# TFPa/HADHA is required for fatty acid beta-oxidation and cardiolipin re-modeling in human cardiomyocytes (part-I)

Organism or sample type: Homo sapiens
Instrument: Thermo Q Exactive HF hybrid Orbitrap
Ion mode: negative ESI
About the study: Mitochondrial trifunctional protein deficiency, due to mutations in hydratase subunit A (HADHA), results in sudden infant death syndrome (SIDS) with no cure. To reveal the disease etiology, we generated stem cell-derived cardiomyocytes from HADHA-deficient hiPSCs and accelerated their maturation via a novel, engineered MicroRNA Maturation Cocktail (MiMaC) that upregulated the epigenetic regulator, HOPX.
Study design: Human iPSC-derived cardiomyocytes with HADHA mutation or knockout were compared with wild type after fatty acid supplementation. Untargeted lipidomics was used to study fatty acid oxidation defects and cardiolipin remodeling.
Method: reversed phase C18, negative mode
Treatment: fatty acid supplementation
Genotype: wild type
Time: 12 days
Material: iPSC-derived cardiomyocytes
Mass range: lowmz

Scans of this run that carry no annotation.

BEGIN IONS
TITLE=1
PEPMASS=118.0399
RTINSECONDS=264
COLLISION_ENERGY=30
91.029 44
100.925 11
118.040 100
END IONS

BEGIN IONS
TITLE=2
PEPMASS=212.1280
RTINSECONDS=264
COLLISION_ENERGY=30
92.049 27
136.043 21
141.000 30
146.097 45
148.112 100
156.011 19
END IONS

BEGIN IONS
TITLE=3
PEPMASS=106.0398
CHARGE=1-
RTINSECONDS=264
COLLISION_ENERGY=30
106.040 100
END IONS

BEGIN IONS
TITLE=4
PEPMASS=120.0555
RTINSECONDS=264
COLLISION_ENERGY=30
79.029 9
116.640 6
118.296 7
120.055 100
END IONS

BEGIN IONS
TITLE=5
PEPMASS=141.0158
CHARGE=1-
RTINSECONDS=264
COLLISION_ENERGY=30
99.876 20
141.019 100
END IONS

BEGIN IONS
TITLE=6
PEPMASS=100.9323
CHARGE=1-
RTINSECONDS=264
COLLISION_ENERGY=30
99.925 74
100.932 100
100.967 1
END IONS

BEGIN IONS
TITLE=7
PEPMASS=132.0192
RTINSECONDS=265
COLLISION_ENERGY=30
73.103 41
77.014 59
82.059 44
91.029 100
END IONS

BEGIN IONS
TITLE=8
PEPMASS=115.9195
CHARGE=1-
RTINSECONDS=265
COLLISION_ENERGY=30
89.013 36
99.924 23
115.919 100
END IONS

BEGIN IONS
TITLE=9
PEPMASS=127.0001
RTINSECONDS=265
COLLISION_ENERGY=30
73.601 76
94.245 100
END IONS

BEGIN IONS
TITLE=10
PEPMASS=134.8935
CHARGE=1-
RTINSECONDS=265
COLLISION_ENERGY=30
99.925 2
134.894 100
END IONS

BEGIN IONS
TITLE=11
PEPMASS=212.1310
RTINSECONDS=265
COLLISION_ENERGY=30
92.049 29
134.027 5
136.043 25
141.000 32
146.096 47
148.112 100
156.011 23
212.135 7
END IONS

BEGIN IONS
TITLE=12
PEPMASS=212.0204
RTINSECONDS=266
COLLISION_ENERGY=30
92.049 33
134.027 5
136.043 23
141.000 32
146.096 42
148.112 100
156.011 23
END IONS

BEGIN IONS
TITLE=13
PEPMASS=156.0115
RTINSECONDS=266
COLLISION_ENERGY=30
78.972 2
79.980 2
92.049 42
129.045 2
156.012 100
END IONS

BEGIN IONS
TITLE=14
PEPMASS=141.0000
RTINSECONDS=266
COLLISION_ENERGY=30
97.865 100
END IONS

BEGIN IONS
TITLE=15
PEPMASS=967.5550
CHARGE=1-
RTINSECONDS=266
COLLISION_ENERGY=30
78.958 12
96.968 2
152.995 11
223.001 5
241.012 30
259.243 2
283.265 41
297.037 5
303.233 29
315.051 1
419.260 7
581.313 8
703.891 1
885.551 100
END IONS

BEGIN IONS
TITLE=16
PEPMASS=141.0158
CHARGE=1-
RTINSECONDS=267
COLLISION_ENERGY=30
74.452 30
141.019 100
END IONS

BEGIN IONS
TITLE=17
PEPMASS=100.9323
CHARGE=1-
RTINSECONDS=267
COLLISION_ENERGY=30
99.925 77
99.945 1
100.932 100
100.953 1
100.966 1
END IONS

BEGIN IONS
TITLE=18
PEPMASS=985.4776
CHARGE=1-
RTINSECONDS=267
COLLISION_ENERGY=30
78.958 39
99.925 11
100.933 7
115.920 14
116.927 33
142.944 3
152.995 10
163.896 3
164.904 6
178.884 7
179.892 38
180.899 27
181.907 3
196.894 26
205.908 3
206.916 3
221.903 6
224.950 6
225.958 3
236.927 9
260.970 5
283.264 27
303.234 7
304.916 3
306.933 7
323.936 3
324.943 9
340.940 3
463.155 16
483.128 13
503.187 11
665.241 10
806.423 15
949.452 16
967.467 35
985.476 100
END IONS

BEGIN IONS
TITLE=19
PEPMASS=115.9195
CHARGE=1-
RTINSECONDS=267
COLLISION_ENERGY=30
70.949 10
89.013 62
91.929 10
99.924 17
115.919 100
END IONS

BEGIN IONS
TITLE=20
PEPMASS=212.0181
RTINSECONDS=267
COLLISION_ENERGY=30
92.049 29
136.043 24
141.001 31
146.097 46
148.112 100
156.012 23
END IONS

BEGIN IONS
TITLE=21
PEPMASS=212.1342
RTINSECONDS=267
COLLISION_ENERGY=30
92.049 28
136.043 21
141.000 29
146.096 43
148.112 100
156.012 22
212.137 8
END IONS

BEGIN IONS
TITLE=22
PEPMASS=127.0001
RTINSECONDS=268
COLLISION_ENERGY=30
92.356 95
113.968 100
END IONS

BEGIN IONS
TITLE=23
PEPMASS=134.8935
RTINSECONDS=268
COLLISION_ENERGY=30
108.115 1
134.894 100
END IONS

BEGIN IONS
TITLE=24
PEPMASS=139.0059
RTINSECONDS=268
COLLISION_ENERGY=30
74.016 6
76.017 6
96.959 100
139.006 29
END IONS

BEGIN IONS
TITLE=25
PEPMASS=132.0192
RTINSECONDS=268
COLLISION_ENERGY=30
74.435 56
85.250 56
91.029 100
130.126 58
END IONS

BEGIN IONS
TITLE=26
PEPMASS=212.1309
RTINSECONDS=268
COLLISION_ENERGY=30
92.049 33
136.042 22
141.001 30
146.097 42
148.112 100
156.011 21
END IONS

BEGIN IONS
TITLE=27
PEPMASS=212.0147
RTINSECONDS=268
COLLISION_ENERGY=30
92.049 29
136.043 20
141.001 28
146.096 44
148.112 100
156.012 22
212.012 7
END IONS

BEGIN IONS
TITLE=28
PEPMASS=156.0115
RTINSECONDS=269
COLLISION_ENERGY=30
78.972 2
79.980 4
92.049 36
156.011 100
END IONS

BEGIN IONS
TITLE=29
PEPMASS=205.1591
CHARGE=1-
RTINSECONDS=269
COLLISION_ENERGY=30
87.105 1
160.892 1
162.893 2
167.218 1
170.065 1
205.159 100
END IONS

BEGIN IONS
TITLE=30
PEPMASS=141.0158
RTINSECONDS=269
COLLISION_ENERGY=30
89.473 25
94.655 24
141.019 100
END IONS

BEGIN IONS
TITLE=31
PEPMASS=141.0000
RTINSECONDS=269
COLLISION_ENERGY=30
80.720 100
83.244 88
END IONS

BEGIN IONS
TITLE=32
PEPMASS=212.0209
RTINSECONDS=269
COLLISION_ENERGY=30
92.049 28
136.043 21
141.000 30
146.096 48
148.112 100
156.011 21
END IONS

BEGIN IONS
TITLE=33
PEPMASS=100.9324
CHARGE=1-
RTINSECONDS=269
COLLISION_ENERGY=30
99.925 75
100.932 100
100.966 2
END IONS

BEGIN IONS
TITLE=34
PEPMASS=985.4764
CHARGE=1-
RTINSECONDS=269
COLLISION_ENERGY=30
78.958 42
99.925 14
100.933 5
115.920 12
116.927 30
142.944 4
152.995 14
164.905 5
178.884 9
179.891 45
180.899 32
181.908 5
195.005 3
196.894 35
206.916 5
221.903 4
224.950 10
225.958 4
236.926 10
242.960 3
283.264 38
303.233 9
304.241 5
304.916 10
306.932 5
324.943 18
383.956 5
451.135 3
463.155 17
483.125 11
503.187 11
665.240 6
806.418 16
949.453 16
967.469 33
985.478 100
END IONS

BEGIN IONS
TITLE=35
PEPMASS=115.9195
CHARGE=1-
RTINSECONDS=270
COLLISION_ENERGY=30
70.605 10
84.845 12
89.013 54
115.920 100
END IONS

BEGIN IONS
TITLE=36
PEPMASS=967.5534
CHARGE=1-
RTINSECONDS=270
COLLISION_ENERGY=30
72.934 2
78.958 18
96.968 3
152.995 15
166.136 2
223.002 5
241.012 36
259.023 2
283.231 3
283.264 56
297.034 6
303.233 44
335.081 2
406.103 2
419.259 16
482.940 2
581.313 13
586.231 2
619.648 2
753.244 3
885.551 100
964.076 2
END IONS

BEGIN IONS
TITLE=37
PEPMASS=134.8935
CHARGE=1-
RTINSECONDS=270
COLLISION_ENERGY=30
99.924 1
134.894 100
END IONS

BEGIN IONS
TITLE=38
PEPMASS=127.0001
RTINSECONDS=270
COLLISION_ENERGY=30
80.884 88
82.003 100
82.866 95
85.119 92
96.880 85
122.062 84
123.933 86
END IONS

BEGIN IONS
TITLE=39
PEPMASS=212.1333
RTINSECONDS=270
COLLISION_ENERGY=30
92.049 30
136.043 22
141.000 33
146.096 49
148.112 100
156.011 21
212.136 8
END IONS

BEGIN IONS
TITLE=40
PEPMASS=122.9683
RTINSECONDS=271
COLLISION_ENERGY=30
112.627 2
116.250 2
122.968 100
END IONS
